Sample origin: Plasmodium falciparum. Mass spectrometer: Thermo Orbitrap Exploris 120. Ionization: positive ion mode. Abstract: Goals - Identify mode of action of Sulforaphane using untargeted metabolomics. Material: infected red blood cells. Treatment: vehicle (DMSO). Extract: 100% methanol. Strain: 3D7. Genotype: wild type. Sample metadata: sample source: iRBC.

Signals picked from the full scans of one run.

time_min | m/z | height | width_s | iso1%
0.13 | 144.982 | 2.6e6 | 12 | -
0.17 | 679.473 | 3.8e5 | 47 | -
0.22 | 679.481 | 3.0e5 | 17 | -
0.23 | 162.149 | 1.5e6 | 7 | -
0.25 | 74.096 | 5.5e5 | 11 | -
0.32 | 74.096 | 6.8e5 | 41 | -
0.34 | 75.502 | 2.6e6 | 11 | -
0.34 | 227.168 | 3.7e5 | 19 | -
0.35 | 144.982 | 2.1e6 | 26 | -
0.43 | 100.112 | 5.7e5 | 18 | -
0.44 | 162.149 | 2.2e6 | 13 | 10
0.46 | 453.364 | 7.5e5 | 114 | -
0.48 | 90.091 | 2.0e6 | 62 | -
0.52 | 162.149 | 2.4e6 | 6 | -
0.52 | 340.273 | 4.4e5 | 42 | 26
0.55 | 227.168 | 3.4e5 | 13 | -
0.60 | 162.149 | 2.3e6 | 11 | -
0.64 | 679.481 | 4.3e5 | 6 | -
0.64 | 340.775 | 2.1e5 | 27 | -
0.70 | 81.045 | 2.1e6 | 6 | -
0.78 | 81.045 | 2.0e6 | 9 | -
0.80 | 351.251 | 2.4e5 | 16 | 46
0.87 | 144.982 | 1.8e6 | 16 | -
0.87 | 227.169 | 2.9e5 | 9 | -
0.89 | 75.502 | 2.7e6 | 33 | -
0.89 | 171.113 | 1.3e6 | 14 | -
0.89 | 75.613 | 1.0e6 | 41 | -
0.89 | 679.481 | 3.6e5 | 13 | -
0.90 | 679.550 | 3.9e5 | 56 | -
0.96 | 81.045 | 2.0e6 | 13 | -
1.02 | 227.168 | 3.7e5 | 65 | -
1.15 | 74.096 | 7.0e5 | 10 | -
1.16 | 81.045 | 2.2e6 | 16 | -
1.16 | 144.982 | 1.7e6 | 15 | -
1.16 | 100.112 | 5.4e5 | 31 | -
1.16 | 340.246 | 4.3e5 | 49 | -
1.16 | 679.473 | 3.7e5 | 26 | -
1.16 | 679.481 | 2.9e5 | 11 | -
1.21 | 88.076 | 9.0e5 | 18 | -
1.22 | 340.277 | 2.5e5 | 12 | -
1.24 | 270.728 | 3.8e5 | 71 | -
1.24 | 435.332 | 2.3e5 | 20 | -
1.25 | 75.613 | 9.8e5 | 28 | -
1.25 | 340.246 | 4.9e5 | 32 | 45
1.30 | 171.113 | 1.4e6 | 24 | -
1.31 | 166.089 | 3.2e5 | 43 | -
1.34 | 88.076 | 9.1e5 | 12 | -
1.36 | 209.165 | 4.9e5 | 77 | -
1.42 | 74.096 | 5.6e5 | 6 | -
1.44 | 144.982 | 1.8e6 | 5 | -
1.47 | 81.045 | 2.0e6 | 6 | -
1.47 | 340.273 | 4.6e5 | 100 | 42
1.47 | 315.301 | 2.9e5 | 58 | -
1.48 | 104.107 | 2.3e5 | 5 | -
1.50 | 100.112 | 5.4e5 | 37 | -
1.54 | 171.113 | 1.4e6 | 8 | -
1.56 | 81.045 | 1.9e6 | 5 | -
1.57 | 88.076 | 8.5e5 | 16 | -
1.59 | 144.982 | 1.8e6 | 4 | -
1.60 | 104.071 | 5.9e5 | 20 | -
1.62 | 227.168 | 3.5e5 | 38 | -
1.65 | 144.982 | 1.7e6 | 6 | -
1.65 | 90.091 | 1.7e6 | 73 | -
1.65 | 186.124 | 3.4e5 | 54 | -
1.67 | 340.246 | 4.6e5 | 44 | 47
1.67 | 679.473 | 3.2e5 | 25 | -
1.67 | 679.481 | 2.8e5 | 19 | -
1.70 | 227.169 | 3.1e5 | 8 | -
1.73 | 74.096 | 6.3e5 | 25 | -
1.76 | 229.182 | 2.8e5 | 91 | -
1.79 | 144.982 | 1.7e6 | 12 | -
1.79 | 389.812 | 3.3e5 | 58 | -
1.80 | 171.113 | 1.5e6 | 5 | -
1.85 | 413.791 | 2.7e5 | 28 | -
1.88 | 171.149 | 7.2e5 | 34 | -
1.91 | 74.096 | 6.4e5 | 29 | -
1.94 | 75.613 | 9.7e5 | 27 | -
1.97 | 144.982 | 1.8e6 | 12 | -
2.00 | 171.113 | 1.6e6 | 19 | -
2.02 | 117.139 | 1.0e6 | 7 | -
2.06 | 348.773 | 3.3e5 | 48 | -
2.08 | 227.168 | 3.4e5 | 23 | -
2.09 | 81.045 | 2.0e6 | 25 | -
2.09 | 679.473 | 3.0e5 | 9 | -
2.14 | 144.982 | 1.8e6 | 4 | -
2.16 | 95.060 | 5.7e5 | 96 | -
2.17 | 462.349 | 3.3e5 | 38 | -
2.19 | 75.502 | 2.7e6 | 56 | -
2.19 | 75.613 | 1.0e6 | 19 | -
2.19 | 72.081 | 7.0e5 | 29 | -
2.19 | 453.364 | 7.0e5 | 21 | -
2.19 | 679.550 | 4.2e5 | 40 | -
2.19 | 104.107 | 3.8e5 | 6 | -
2.22 | 453.316 | 2.4e5 | 57 | -
2.25 | 118.086 | 7.3e5 | 74 | -
2.25 | 112.087 | 5.9e5 | 97 | -
2.28 | 349.265 | 3.2e5 | 25 | -
2.29 | 228.123 | 2.4e5 | 13 | -
2.29 | 846.755 | 2.3e5 | 14 | -
2.29 | 462.851 | 2.1e5 | 4 | -
2.31 | 601.520 | 9.5e5 | 9 | 40
2.31 | 599.504 | 6.8e5 | 7 | 47
2.31 | 384.221 | 2.5e5 | 7 | -
2.31 | 752.543 | 2.5e5 | 5 | -
2.32 | 81.045 | 2.0e6 | 18 | -
2.32 | 814.560 | 1.8e6 | 13 | 52
2.32 | 603.535 | 1.6e6 | 9 | 41
2.32 | 762.529 | 1.5e6 | 10 | 44
2.32 | 749.534 | 6.2e5 | 6 | 45
2.32 | 873.774 | 4.5e5 | 10 | -
2.32 | 738.528 | 4.3e5 | 6 | 60
2.32 | 771.517 | 4.2e5 | 8 | 50
2.32 | 773.534 | 3.8e5 | 6 | 63
2.32 | 679.481 | 3.6e5 | 5 | -
2.32 | 573.488 | 3.6e5 | 5 | -
2.32 | 778.560 | 3.5e5 | 6 | 43
2.32 | 625.519 | 3.3e5 | 6 | -
2.32 | 776.549 | 3.1e5 | 5 | -
2.32 | 780.575 | 2.4e5 | 6 | -
2.32 | 871.758 | 2.3e5 | 8 | -
2.32 | 88.065 | 2.3e5 | 5 | -
2.34 | 577.520 | 1.9e6 | 11 | 42
2.34 | 575.504 | 9.3e5 | 8 | -
2.34 | 784.513 | 2.8e5 | 5 | -
2.35 | 786.529 | 1.4e6 | 11 | 54
2.35 | 117.139 | 1.2e6 | 17 | -
2.37 | 812.544 | 1.8e6 | 15 | 48
2.37 | 816.576 | 6.9e5 | 8 | -
2.37 | 840.576 | 5.7e5 | 8 | -
2.37 | 838.560 | 4.6e5 | 6 | -
2.37 | 836.545 | 4.2e5 | 5 | -
2.45 | 763.355 | 1.1e6 | 5 | -
2.46 | 636.303 | 1.9e6 | 6 | -
2.46 | 636.222 | 1.9e6 | 7 | -
2.48 | 649.411 | 1.7e6 | 9 | -
2.48 | 646.855 | 1.3e6 | 6 | -
2.49 | 632.219 | 2.6e6 | 5 | -
2.49 | 832.521 | 1.7e6 | 5 | -
2.49 | 656.233 | 1.6e6 | 5 | -
2.49 | 664.545 | 1.3e6 | 7 | -
2.51 | 769.038 | 2.6e6 | 5 | -
2.51 | 668.331 | 1.8e6 | 6 | -
2.51 | 636.960 | 1.7e6 | 10 | -
2.51 | 632.492 | 1.5e6 | 5 | -
2.52 | 773.707 | 2.9e6 | 33 | -
2.52 | 670.645 | 1.7e6 | 8 | -
2.54 | 681.431 | 3.0e6 | 10 | -
2.54 | 695.884 | 2.7e6 | 7 | -
2.54 | 720.152 | 2.2e6 | 10 | -
2.55 | 618.994 | 3.0e6 | 15 | -
2.55 | 713.949 | 3.0e6 | 25 | -
2.55 | 651.747 | 2.5e6 | 13 | -
2.55 | 612.389 | 2.5e6 | 10 | -
2.57 | 730.333 | 3.0e6 | 12 | -
2.57 | 739.242 | 2.9e6 | 13 | -
2.57 | 876.403 | 2.9e6 | 8 | -
2.57 | 724.831 | 2.7e6 | 8 | -
2.57 | 666.533 | 2.0e6 | 10 | -
2.58 | 719.327 | 3.0e6 | 5 | -
2.58 | 851.782 | 2.9e6 | 28 | -
2.58 | 705.668 | 2.9e6 | 10 | -
2.58 | 624.305 | 2.8e6 | 18 | -
2.58 | 668.514 | 2.7e6 | 15 | -
2.58 | 689.736 | 2.7e6 | 15 | -
2.58 | 851.656 | 2.5e6 | 4 | -
2.58 | 753.917 | 2.2e6 | 35 | -
2.60 | 824.391 | 3.0e6 | 25 | -
2.60 | 645.710 | 2.8e6 | 11 | -
2.60 | 703.068 | 2.6e6 | 15 | -
2.60 | 826.087 | 2.5e6 | 6 | -
2.60 | 1034.307 | 2.5e6 | 8 | -
2.61 | 895.415 | 3.0e6 | 18 | -
2.61 | 708.571 | 3.0e6 | 17 | -
2.61 | 631.734 | 2.9e6 | 23 | -
2.61 | 907.708 | 2.8e6 | 16 | -
2.61 | 619.094 | 2.2e6 | 12 | -
2.63 | 939.441 | 3.1e6 | 23 | -
2.63 | 844.812 | 3.0e6 | 10 | -
2.63 | 623.095 | 3.0e6 | 16 | 64
2.63 | 624.214 | 3.0e6 | 15 | -
2.63 | 614.490 | 3.0e6 | 22 | -
2.63 | 907.994 | 2.8e6 | 23 | -
2.63 | 636.315 | 2.8e6 | 15 | -
2.63 | 706.845 | 2.8e6 | 18 | -
2.63 | 951.877 | 2.8e6 | 12 | -
2.63 | 636.221 | 2.8e6 | 9 | -
2.63 | 626.953 | 2.8e6 | 17 | -
2.63 | 640.133 | 2.7e6 | 14 | -
2.63 | 656.638 | 2.7e6 | 16 | -
2.63 | 656.598 | 2.7e6 | 12 | -
2.63 | 730.710 | 2.6e6 | 20 | -
2.63 | 710.560 | 2.6e6 | 13 | -
2.63 | 990.114 | 2.2e6 | 6 | -
2.64 | 686.101 | 3.2e6 | 17 | -
2.64 | 757.851 | 3.1e6 | 12 | -
2.64 | 783.602 | 2.9e6 | 13 | -
2.64 | 846.153 | 2.8e6 | 19 | -
2.64 | 975.439 | 2.7e6 | 8 | -
2.64 | 952.020 | 2.7e6 | 15 | -
2.64 | 741.340 | 2.7e6 | 15 | -
2.64 | 759.366 | 2.5e6 | 21 | -
2.64 | 840.901 | 2.3e6 | 29 | -
2.64 | 1004.957 | 2.2e6 | 8 | -
2.64 | 617.058 | 2.1e6 | 11 | -
2.64 | 667.823 | 2.0e6 | 5 | -
2.66 | 970.746 | 3.1e6 | 24 | -
2.66 | 744.134 | 3.1e6 | 22 | -
2.66 | 840.775 | 3.1e6 | 31 | -
2.66 | 631.957 | 3.0e6 | 18 | -
2.66 | 725.207 | 2.9e6 | 22 | -
2.66 | 763.354 | 2.9e6 | 10 | 107
2.66 | 715.951 | 2.8e6 | 18 | -
2.66 | 707.246 | 2.7e6 | 19 | -
2.66 | 1012.127 | 2.6e6 | 30 | -
2.66 | 908.137 | 2.6e6 | 15 | -
2.66 | 768.857 | 2.5e6 | 28 | 108
2.66 | 873.795 | 2.3e6 | 9 | -
2.66 | 716.051 | 2.2e6 | 12 | -
2.66 | 914.427 | 2.1e6 | 20 | -
2.67 | 862.788 | 3.1e6 | 24 | -
2.67 | 628.216 | 3.1e6 | 29 | -
2.67 | 901.417 | 3.1e6 | 15 | -
2.67 | 714.075 | 3.1e6 | 19 | -
2.67 | 870.257 | 3.0e6 | 15 | -
2.67 | 862.663 | 2.9e6 | 30 | -
2.67 | 758.477 | 2.7e6 | 15 | -
2.67 | 764.258 | 2.7e6 | 21 | -
2.67 | 838.667 | 2.5e6 | 16 | -
2.67 | 752.347 | 2.5e6 | 15 | 118
2.69 | 926.719 | 3.1e6 | 25 | -
2.69 | 708.697 | 3.1e6 | 7 | -
2.69 | 926.575 | 2.9e6 | 29 | -
2.69 | 964.599 | 2.9e6 | 17 | -
2.69 | 636.586 | 2.8e6 | 7 | -
2.69 | 958.453 | 2.7e6 | 10 | -
2.69 | 997.619 | 2.6e6 | 18 | -
2.69 | 901.705 | 2.4e6 | 21 | -
2.69 | 970.889 | 2.2e6 | 7 | -
2.70 | 818.386 | 3.1e6 | 15 | -
2.70 | 863.681 | 3.0e6 | 19 | -
2.70 | 628.489 | 2.9e6 | 7 | -
2.70 | 719.829 | 2.7e6 | 19 | -
2.70 | 1004.623 | 2.6e6 | 11 | -
2.70 | 845.100 | 2.5e6 | 20 | -
2.70 | 869.971 | 2.5e6 | 29 | -
2.70 | 714.200 | 2.0e6 | 5 | -
2.72 | 829.894 | 3.2e6 | 25 | -
2.72 | 933.295 | 2.9e6 | 10 | -
2.72 | 857.159 | 2.7e6 | 19 | -
2.72 | 958.310 | 2.7e6 | 26 | -
2.72 | 778.711 | 2.5e6 | 18 | -
2.73 | 672.125 | 3.2e6 | 20 | -
2.73 | 920.573 | 3.1e6 | 33 | -
2.73 | 749.025 | 2.9e6 | 25 | -
2.73 | 939.154 | 2.8e6 | 21 | -
2.73 | 838.524 | 2.8e6 | 17 | -
2.73 | 715.451 | 2.8e6 | 18 | -
2.73 | 895.128 | 2.6e6 | 19 | -
2.73 | 857.284 | 2.5e6 | 8 | -
2.73 | 720.254 | 2.3e6 | 22 | -
2.75 | 835.021 | 3.1e6 | 28 | -
2.75 | 835.397 | 2.9e6 | 16 | -
2.75 | 907.564 | 2.0e6 | 8 | -
2.78 | 685.335 | 3.2e6 | 31 | -
2.78 | 768.704 | 3.1e6 | 32 | -
2.78 | 661.530 | 2.9e6 | 12 | -
2.78 | 720.152 | 2.7e6 | 15 | -
2.78 | 626.842 | 2.7e6 | 6 | -
2.78 | 652.595 | 2.7e6 | 28 | -
2.78 | 851.102 | 2.6e6 | 15 | -
2.78 | 1041.645 | 2.5e6 | 25 | -
2.78 | 720.555 | 2.5e6 | 41 | -
2.78 | 758.809 | 2.4e6 | 11 | -
2.78 | 793.274 | 2.4e6 | 10 | -
2.78 | 741.966 | 2.4e6 | 18 | -
2.78 | 824.516 | 2.3e6 | 6 | -
2.78 | 951.734 | 2.3e6 | 15 | -
2.78 | 711.649 | 2.2e6 | 15 | -
2.78 | 1019.297 | 2.0e6 | 12 | 141
2.78 | 745.558 | 1.9e6 | 35 | -
2.78 | 716.523 | 1.8e6 | 29 | -
2.79 | 932.865 | 3.0e6 | 23 | -
2.79 | 796.373 | 3.0e6 | 13 | -
2.79 | 840.650 | 2.9e6 | 21 | -
2.79 | 939.584 | 2.7e6 | 12 | -
2.79 | 707.542 | 2.3e6 | 41 | -
2.79 | 783.713 | 2.2e6 | 22 | -
2.79 | 819.655 | 2.0e6 | 8 | -
2.81 | 739.242 | 3.0e6 | 13 | -
2.81 | 658.215 | 2.6e6 | 7 | -
2.82 | 759.255 | 3.2e6 | 15 | -
2.82 | 684.432 | 2.2e6 | 17 | -
2.82 | 945.730 | 2.0e6 | 6 | -
2.82 | 882.406 | 1.6e6 | 5 | -
2.84 | 627.497 | 2.9e6 | 8 | -
2.85 | 958.167 | 3.0e6 | 25 | -
2.85 | 769.038 | 2.9e6 | 17 | -
2.85 | 773.930 | 2.6e6 | 16 | -
2.85 | 708.571 | 2.2e6 | 7 | -
2.85 | 672.243 | 2.1e6 | 5 | -
2.85 | 742.539 | 1.7e6 | 29 | -
2.87 | 715.951 | 3.1e6 | 15 | -
2.87 | 648.593 | 2.7e6 | 5 | -
2.87 | 832.521 | 2.7e6 | 10 | -
2.87 | 702.342 | 1.7e6 | 15 | -
2.88 | 610.185 | 3.0e6 | 43 | -
2.88 | 644.590 | 2.6e6 | 13 | -
2.88 | 785.366 | 2.3e6 | 11 | -
2.88 | 653.813 | 2.3e6 | 8 | -
2.88 | 1004.957 | 1.9e6 | 6 | -
2.88 | 681.209 | 1.6e6 | 6 | -
2.90 | 711.549 | 3.2e6 | 32 | -
2.90 | 706.845 | 3.0e6 | 12 | -
2.90 | 778.710 | 2.4e6 | 12 | -
2.90 | 774.041 | 2.1e6 | 8 | -
2.90 | 720.253 | 1.8e6 | 20 | -
2.90 | 747.345 | 1.8e6 | 10 | -
2.90 | 774.986 | 1.7e6 | 9 | -
2.90 | 730.710 | 1.6e6 | 7 | -
2.91 | 84.286 | 3.0e6 | 46 | -
2.91 | 768.591 | 2.9e6 | 13 | 125
2.91 | 731.542 | 2.7e6 | 34 | -
2.91 | 692.061 | 2.2e6 | 5 | -
2.91 | 668.240 | 2.1e6 | 10 | -
2.91 | 719.543 | 1.9e6 | 37 | -
2.91 | 719.579 | 1.7e6 | 9 | -
2.91 | 895.414 | 1.6e6 | 10 | -
2.91 | 1026.970 | 1.5e6 | 12 | -
2.91 | 84.398 | 1.3e6 | 33 | -
2.93 | 811.605 | 2.6e6 | 39 | -
2.93 | 668.605 | 2.5e6 | 17 | -
2.93 | 964.456 | 1.8e6 | 7 | -
2.93 | 660.144 | 1.8e6 | 5 | -
2.95 | 693.537 | 3.0e6 | 14 | -
2.95 | 783.491 | 3.0e6 | 12 | -
2.95 | 628.399 | 2.5e6 | 8 | -
2.95 | 661.530 | 1.6e6 | 7 | -
2.95 | 770.570 | 1.5e6 | 25 | -
2.95 | 740.523 | 1.1e6 | 25 | -
2.96 | 648.593 | 2.1e6 | 7 | -
2.96 | 651.635 | 1.7e6 | 7 | -
2.98 | 778.487 | 1.5e6 | 14 | 115
2.99 | 694.138 | 2.8e6 | 5 | -
2.99 | 660.235 | 2.8e6 | 11 | -
2.99 | 640.588 | 2.5e6 | 12 | -
2.99 | 715.851 | 2.2e6 | 5 | -
2.99 | 840.650 | 2.1e6 | 13 | -
2.99 | 790.623 | 1.8e6 | 40 | -
2.99 | 715.650 | 1.6e6 | 20 | -
2.99 | 873.795 | 1.5e6 | 5 | -
2.99 | 702.563 | 1.3e6 | 25 | -
3.01 | 660.509 | 2.7e6 | 15 | -
3.01 | 705.582 | 1.7e6 | 32 | -
3.01 | 734.350 | 1.5e6 | 9 | -
3.01 | 768.555 | 1.5e6 | 20 | -
3.01 | 511.328 | 1.2e6 | 21 | -
3.01 | 489.314 | 1.2e6 | 12 | -
3.02 | 791.496 | 2.0e6 | 5 | -
3.02 | 790.869 | 1.6e6 | 5 | -
3.02 | 920.430 | 1.2e6 | 7 | -
3.04 | 668.149 | 2.0e6 | 5 | -
3.04 | 824.390 | 1.9e6 | 7 | -
3.04 | 735.962 | 1.5e6 | 7 | -
3.05 | 851.907 | 2.2e6 | 8 | -
3.05 | 656.598 | 1.6e6 | 18 | -
3.05 | 676.629 | 1.6e6 | 15 | -
3.05 | 291.217 | 1.5e6 | 15 | -
3.05 | 700.664 | 1.5e6 | 16 | -
3.05 | 744.578 | 1.2e6 | 8 | -
3.05 | 87.401 | 1.1e6 | 31 | -
3.05 | 774.566 | 1.1e6 | 7 | -
3.05 | 939.154 | 1.1e6 | 10 | -
3.05 | 86.953 | 9.0e5 | 23 | -
3.07 | 614.390 | 1.6e6 | 14 | -
3.07 | 868.166 | 1.4e6 | 8 | -
3.07 | 788.271 | 1.3e6 | 11 | -
3.07 | 747.219 | 1.1e6 | 8 | -
3.08 | 648.228 | 2.0e6 | 13 | -
3.08 | 680.530 | 1.9e6 | 7 | -
3.08 | 652.231 | 1.8e6 | 7 | -
3.08 | 524.371 | 1.7e6 | 28 | -
3.08 | 752.472 | 1.2e6 | 15 | -
3.08 | 729.059 | 1.2e6 | 10 | -
3.08 | 964.456 | 1.2e6 | 5 | -
3.08 | 636.847 | 9.9e5 | 5 | -
3.08 | 731.606 | 9.7e5 | 36 | -
3.08 | 728.523 | 8.8e5 | 15 | -
3.10 | 426.358 | 2.2e6 | 27 | -
3.10 | 758.920 | 1.4e6 | 18 | -
3.10 | 835.604 | 7.9e5 | 20 | -
3.11 | 428.373 | 1.7e6 | 28 | -
3.11 | 666.422 | 1.4e6 | 17 | -
3.11 | 862.536 | 1.1e6 | 7 | -
3.11 | 914.283 | 1.0e6 | 9 | -
3.11 | 203.085 | 9.7e5 | 19 | -
3.13 | 668.514 | 2.3e6 | 20 | -
3.13 | 688.434 | 1.4e6 | 11 | -
3.13 | 846.153 | 1.4e6 | 20 | -
3.13 | 783.491 | 1.1e6 | 5 | -
3.13 | 857.283 | 1.1e6 | 14 | -
